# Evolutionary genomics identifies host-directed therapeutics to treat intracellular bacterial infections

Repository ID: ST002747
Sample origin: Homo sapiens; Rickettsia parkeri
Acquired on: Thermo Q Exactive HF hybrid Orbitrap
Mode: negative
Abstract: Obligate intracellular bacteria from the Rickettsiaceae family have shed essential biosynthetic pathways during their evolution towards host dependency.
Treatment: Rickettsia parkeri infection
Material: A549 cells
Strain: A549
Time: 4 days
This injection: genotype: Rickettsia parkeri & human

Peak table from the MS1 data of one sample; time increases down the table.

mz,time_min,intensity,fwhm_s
374.0941,8.12,5.7e5,3
196.0726,8.12,5.0e5,2
447.1356,8.12,4.8e5,3
226.9607,8.12,4.2e5,5
154.9655,8.12,3.1e5,2
304.9769,8.12,2.5e5,5
230.1145,8.12,2.3e5,2
134.9997,8.12,2.0e5,3
144.9917,8.12,1.6e5,30
262.0864,8.12,1.5e5,2
133.0412,8.12,1.3e5,3
172.9577,8.12,1.2e5,5
244.1302,8.13,8.0e5,3
267.1462,8.13,1.8e5,3
405.2358,8.13,1.5e5,4
217.0483,8.14,1.1e5,5
215.0328,8.14,1.9e5,11
61.9883,8.15,7.2e5,3
126.8809,8.17,1.9e5,2
216.9322,8.17,1.4e5,2
415.0351,8.17,1.0e5,2
325.0654,8.17,5.1e5,3
285.0728,8.17,2.6e5,3
393.0530,8.17,1.9e5,3
160.8420,8.18,7.5e5,4
164.8360,8.18,2.4e5,4
170.8708,8.19,4.2e5,5
146.9658,8.19,2.0e5,6
113.0070,8.19,1.1e5,3
180.8995,8.20,2.8e5,8
172.8678,8.20,2.9e5,5
126.8809,8.20,2.5e5,3
128.8780,8.20,1.4e5,5
136.9096,8.20,1.0e5,9
258.9158,8.21,2.7e5,21
91.0054,8.21,1.8e5,2
275.0540,8.22,6.0e5,3
239.0773,8.22,1.9e5,3
207.9468,8.24,3.5e5,5
80.9749,8.24,2.7e5,74
191.0495,8.24,1.1e5,5
254.0258,8.24,2.3e5,5
358.1356,8.24,2.0e5,2
263.0707,8.24,1.0e5,2
173.0930,8.25,1.0e6,3
215.1037,8.25,8.2e5,3
61.9882,8.25,7.8e5,12
243.9235,8.25,5.3e5,5
176.0094,8.25,3.7e5,4
244.1302,8.25,3.6e5,3
203.0285,8.25,3.0e5,3
72.0091,8.25,1.8e5,3
195.0444,8.25,1.3e5,3
178.0065,8.25,1.2e5,4
395.0660,8.25,1.0e5,3
327.0052,8.26,6.7e5,3
187.9417,8.26,6.2e5,4
258.9789,8.26,5.9e5,3
337.0342,8.26,4.4e5,3
74.0247,8.26,4.0e5,3
217.9756,8.26,3.9e5,5
252.0254,8.26,3.5e5,4
238.0098,8.26,3.3e5,3
316.1513,8.26,3.1e5,3
327.0785,8.26,3.1e5,3
245.9206,8.26,2.9e5,6
229.9371,8.26,2.4e5,4
405.0213,8.26,1.8e5,4
263.9812,8.26,1.7e5,5
216.0278,8.26,1.6e5,3
410.0870,8.26,1.5e5,2
291.0284,8.26,1.5e5,3
119.0477,8.26,1.3e5,2
233.9299,8.26,1.1e5,5
127.0011,8.26,1.1e5,4
430.1566,8.26,1.3e6,3
232.9313,8.26,4.7e5,4
115.0036,8.26,4.5e5,4
230.0434,8.26,2.4e5,3
320.0130,8.26,1.3e5,3
331.9687,8.26,1.0e5,5
289.0677,8.27,5.1e5,3
418.1122,8.27,1.9e5,3
445.1185,8.27,1.5e5,3
82.9719,8.27,1.4e5,59
447.1357,8.27,1.1e5,3
308.1252,8.27,1.1e5,3
374.0941,8.28,8.0e5,3
311.0983,8.28,1.7e5,3
230.9442,8.28,1.0e5,7
357.1039,8.29,8.8e5,4
126.9049,8.29,8.5e5,4
78.9590,8.29,6.4e5,10
171.0774,8.29,3.8e5,3
267.0986,8.29,2.4e5,3
425.0914,8.29,1.7e5,4
193.0651,8.29,1.6e5,3
423.0909,8.29,1.5e5,3
113.0243,8.29,1.0e5,4
221.9027,8.29,1.1e5,12
138.9706,8.30,2.9e5,2
178.9726,8.30,2.6e5,10
91.0200,8.32,2.2e5,4
289.0264,8.33,1.1e5,4
159.0774,8.35,1.1e6,4
309.1092,8.35,4.7e5,4
360.0872,8.35,1.9e5,3
245.0213,8.35,1.3e5,4
91.0192,8.36,2.4e5,6
295.0935,8.37,8.0e5,3
213.0106,8.37,4.5e5,5
143.0461,8.37,4.3e5,5
215.0075,8.37,1.5e5,6
173.0931,8.37,1.2e5,3
355.0753,8.37,1.2e5,4
61.9882,8.39,1.1e6,2
187.9418,8.39,7.3e5,4
191.0197,8.39,6.6e5,3
232.9316,8.39,5.8e5,4
115.0036,8.39,4.8e5,4
260.9582,8.39,3.1e5,2
229.9372,8.39,3.0e5,3
209.9262,8.39,2.6e5,3
236.0775,8.39,2.3e5,3
215.0328,8.39,2.0e5,5
199.8973,8.39,1.9e5,3
287.9425,8.39,1.6e5,4
233.9299,8.39,1.3e5,4
201.8943,8.39,1.2e5,3
173.9494,8.39,1.1e5,4
248.9604,8.39,1.0e5,7
219.9550,8.40,1.1e6,3
164.9569,8.40,2.7e5,14
359.1937,8.40,2.2e5,2
179.0560,8.40,1.8e5,5
264.8818,8.40,1.1e5,11
89.0244,8.40,1.2e6,24
245.1143,8.40,9.5e5,2
126.9049,8.40,7.1e5,5
267.0986,8.40,2.7e5,3
211.0012,8.41,2.5e5,4
516.1573,8.43,1.3e5,3
496.1287,8.43,6.2e5,4
244.1302,8.43,5.3e5,3
382.1356,8.43,2.5e5,3
480.1125,8.43,2.0e5,3
221.0664,8.43,1.1e5,3
518.1729,8.43,1.0e5,3
281.0878,8.44,1.2e5,3
482.0604,8.44,1.2e5,3
241.0115,8.45,1.5e5,4
377.0857,8.45,5.9e5,3
387.1146,8.45,5.2e5,3
404.1047,8.45,2.2e5,3
160.0614,8.45,1.7e5,3
290.0882,8.46,1.5e5,5
126.8809,8.46,1.7e5,2
196.0284,8.47,1.8e5,3
146.9385,8.48,1.1e6,49
277.0695,8.48,3.8e5,4
241.0929,8.48,2.7e5,3
308.1252,8.48,2.4e5,3
102.9487,8.48,2.0e5,49
258.9158,8.48,2.5e5,15
189.0880,8.48,2.2e5,5
126.8809,8.48,2.0e5,3
243.0986,8.49,6.3e5,3
133.0142,8.49,1.1e6,1
180.8996,8.49,2.6e5,6
172.8678,8.49,2.6e5,5
196.8943,8.49,1.7e5,7
326.9034,8.49,1.6e5,6
128.8780,8.49,1.4e5,5
243.0275,8.49,1.3e5,6
164.8360,8.50,4.9e5,5
170.8708,8.51,3.9e5,5
188.9331,8.51,1.7e5,43
146.9659,8.51,1.5e5,5
136.9097,8.51,1.1e5,6
61.9882,8.51,8.0e5,2
187.8610,8.51,1.3e5,5
192.9286,8.53,1.5e5,29
318.0192,8.53,4.6e5,3
297.9616,8.53,2.5e5,3
386.0067,8.53,1.7e5,3
299.9585,8.53,1.5e5,3
307.9904,8.53,1.3e5,3
171.0826,8.54,1.3e6,3
240.0763,8.54,8.5e5,3
164.0387,8.54,7.2e5,3
345.1853,8.54,3.2e5,2
359.0226,8.54,3.0e5,3
270.0658,8.54,2.8e5,3
90.9881,8.54,2.6e5,15
292.0478,8.54,2.3e5,3
91.0063,8.54,2.0e5,6
230.0475,8.54,1.8e5,3
445.1102,8.54,1.5e5,3
308.0639,8.54,1.4e5,3
167.0575,8.54,1.2e5,4
367.1671,8.55,2.8e5,3
208.0655,8.55,2.7e5,3
340.1404,8.56,1.8e5,2
366.2148,8.56,1.6e5,3
193.0353,8.57,9.7e5,6
213.0493,8.57,4.0e5,4
323.1895,8.57,3.5e5,3
265.0942,8.57,2.6e5,2
318.1579,8.57,2.1e5,2
171.0776,8.57,2.0e5,6
132.0820,8.57,1.9e5,2
555.2320,8.57,1.3e5,4
345.1716,8.57,1.3e5,2
386.0581,8.57,1.3e5,3
286.0681,8.57,1.1e5,5
265.0206,8.58,1.7e5,3
181.0385,8.58,1.7e5,3
331.9954,8.58,1.6e5,4
391.0901,8.58,1.2e5,4
244.9864,8.58,1.1e5,4
203.0204,8.58,1.0e5,3
290.9922,8.58,1.0e5,5
127.0512,8.58,1.1e6,2
318.1444,8.58,8.3e5,3
128.0352,8.58,6.1e5,6
115.0036,8.58,4.7e5,5
291.1311,8.58,4.5e5,3
186.0697,8.58,3.7e5,4
243.0386,8.58,2.8e5,4
313.1130,8.58,2.5e5,3
148.0807,8.58,1.9e5,3
396.0872,8.58,1.8e5,3
304.0787,8.58,1.5e5,3
188.0669,8.58,1.1e5,4
332.1466,8.58,1.0e5,2
491.2273,8.58,1.0e5,2
230.1146,8.59,8.8e5,3
528.2048,8.59,6.2e5,3
270.0522,8.59,2.9e5,4
501.1823,8.59,2.5e5,3
208.0519,8.59,1.7e5,4
339.0868,8.59,1.7e5,4
496.1509,8.59,1.5e5,3
131.0763,8.60,1.3e6,3
533.2362,8.60,1.3e6,3
428.1410,8.60,1.1e6,4
323.1758,8.60,8.7e5,3
218.0806,8.60,8.1e5,4
248.0701,8.60,6.6e5,4
132.0826,8.60,6.3e5,3
132.0604,8.60,5.6e5,3
300.1875,8.60,4.7e5,3
337.0269,8.60,3.3e5,4
146.0592,8.60,2.8e5,3
130.0701,8.60,2.8e5,3
401.1183,8.60,2.0e5,4
506.2137,8.60,1.9e5,3
131.0541,8.60,1.7e5,4
295.1562,8.60,1.7e5,3
322.1692,8.60,1.2e5,3
532.2305,8.60,1.1e5,2
250.0180,8.60,2.2e5,4
106.1034,8.60,2.0e5,3
407.1961,8.61,1.2e6,3
201.0880,8.61,9.7e5,3
402.1648,8.61,4.1e5,3
354.0725,8.61,2.9e5,3
406.1897,8.61,1.2e5,2
360.1414,8.61,1.2e5,3
292.0724,8.62,2.6e5,3
133.0431,8.62,1.3e5,3
132.9872,8.62,1.2e5,5
426.0937,8.62,1.0e5,3
107.0540,8.63,1.1e6,1
185.0066,8.63,2.3e5,3
117.0192,8.63,1.6e5,12
370.0883,8.63,1.5e5,3
599.1477,8.63,1.3e5,2
525.0819,8.63,1.3e5,3
133.0667,8.63,1.0e5,2
577.1654,8.64,5.2e5,2
343.9949,8.64,4.1e5,4
566.1132,8.64,1.9e5,2
361.1383,8.64,1.5e5,4
153.0003,8.65,3.5e5,3
111.0085,8.65,2.5e5,3
343.0476,8.65,2.0e5,5
664.1175,8.65,1.8e5,3
432.0545,8.65,1.5e5,3
170.9909,8.65,1.5e5,15
173.0090,8.65,1.5e5,6
75.5134,8.65,1.5e5,4
80.2683,8.65,1.2e5,3
110.0245,8.65,1.3e6,2
284.0412,8.65,3.4e5,4
196.0615,8.65,2.7e5,3
695.0520,8.65,2.2e5,3
80.2668,8.65,1.5e5,3
321.6837,8.65,1.0e5,3
80.0160,8.66,9.7e5,3
80.0175,8.66,7.9e5,3
419.9870,8.66,3.2e5,4
71.2379,8.66,1.8e5,2
172.0615,8.66,1.5e5,3
75.5147,8.66,1.2e5,4
418.0394,8.67,1.1e6,4
232.9313,8.67,7.9e5,22
663.1144,8.67,6.0e5,3
216.0512,8.67,4.9e5,3
414.9849,8.67,4.3e5,5
233.9299,8.67,2.2e5,20
368.9796,8.67,2.0e5,4
172.0226,8.67,1.6e5,4
373.9816,8.67,1.4e5,4
479.0242,8.67,1.4e5,4
321.1687,8.67,1.2e5,3
74.0247,8.67,1.2e5,4
217.0829,8.67,8.0e5,3
508.0712,8.67,2.8e5,4
286.1883,8.67,1.9e5,4
122.5154,8.67,1.8e5,5
106.0478,8.67,1.7e5,4
203.9600,8.67,1.4e5,4
440.0211,8.67,1.3e5,4
242.1146,8.67,1.3e5,4
175.0415,8.67,1.2e5,4
192.9544,8.67,1.1e5,2
482.0430,8.67,1.0e5,3
78.9589,8.68,6.2e5,3
490.2658,8.68,1.5e5,3
228.0990,8.68,1.4e5,7
410.0317,8.68,1.3e5,4
543.9797,8.69,1.7e5,5
122.5183,8.69,1.4e5,5
187.9417,8.69,1.1e6,25
126.9049,8.69,7.9e5,22
243.0985,8.69,4.5e5,7
189.0880,8.69,4.2e5,3
512.0425,8.69,3.7e5,4
233.9357,8.69,1.6e5,20
78.9590,8.70,7.1e5,2
90.9880,8.70,2.3e5,7
267.1463,8.70,1.4e5,4
196.9760,8.72,5.4e5,2
113.0356,8.72,3.0e5,3
91.0190,8.72,2.6e5,5
263.9132,8.72,2.6e5,4
91.0063,8.72,1.9e5,5
309.9187,8.72,1.7e5,4
323.0264,8.72,1.7e5,3
199.0336,8.72,1.6e5,3
288.9497,8.72,1.2e5,15
164.9569,8.72,1.2e5,5
530.9689,8.72,1.1e5,4
303.0123,8.73,9.4e5,5
508.9868,8.73,5.4e5,3
236.9781,8.73,4.0e5,4
282.9836,8.73,3.0e5,5
360.9707,8.73,3.0e5,5
268.9157,8.73,2.9e5,4
231.9862,8.73,2.0e5,4
114.0196,8.73,1.7e5,4
301.0441,8.73,1.3e5,3
436.9657,8.73,1.2e5,4
308.9829,8.73,4.8e5,2
356.9995,8.73,3.8e5,4
335.0385,8.73,1.5e5,7
110.0246,8.75,2.1e5,4
94.9950,8.76,1.0e6,4
266.9676,8.76,4.2e5,10
91.0196,8.76,2.5e5,3
369.9632,8.76,2.2e5,5
341.0445,8.76,2.1e5,5
553.1125,8.76,2.0e5,4
613.1387,8.76,1.7e5,3
217.0521,8.76,1.2e5,5
539.9615,8.76,1.2e5,3
319.9517,8.76,1.1e5,5
383.1143,8.76,7.7e5,4
247.0414,8.76,2.7e5,4
319.9571,8.76,1.8e5,5
188.9417,8.76,1.4e5,15
248.9895,8.76,1.4e5,5
590.1943,8.76,1.3e5,3
259.0572,8.76,1.2e5,7
323.0617,8.76,1.1e5,3
131.0540,8.77,8.0e5,3
130.0478,8.77,4.6e5,3
129.0386,8.77,4.1e5,3
98.9738,8.77,1.5e5,4
444.9958,8.77,1.2e5,3
337.0735,8.77,1.0e5,4
293.0991,8.78,9.7e5,3
338.0259,8.78,8.0e5,4
350.0371,8.78,5.7e5,3
147.0428,8.78,5.7e5,3
296.1178,8.78,5.4e5,3
214.0333,8.78,4.7e5,5
115.0036,8.78,4.3e5,5
334.0545,8.78,4.1e5,4
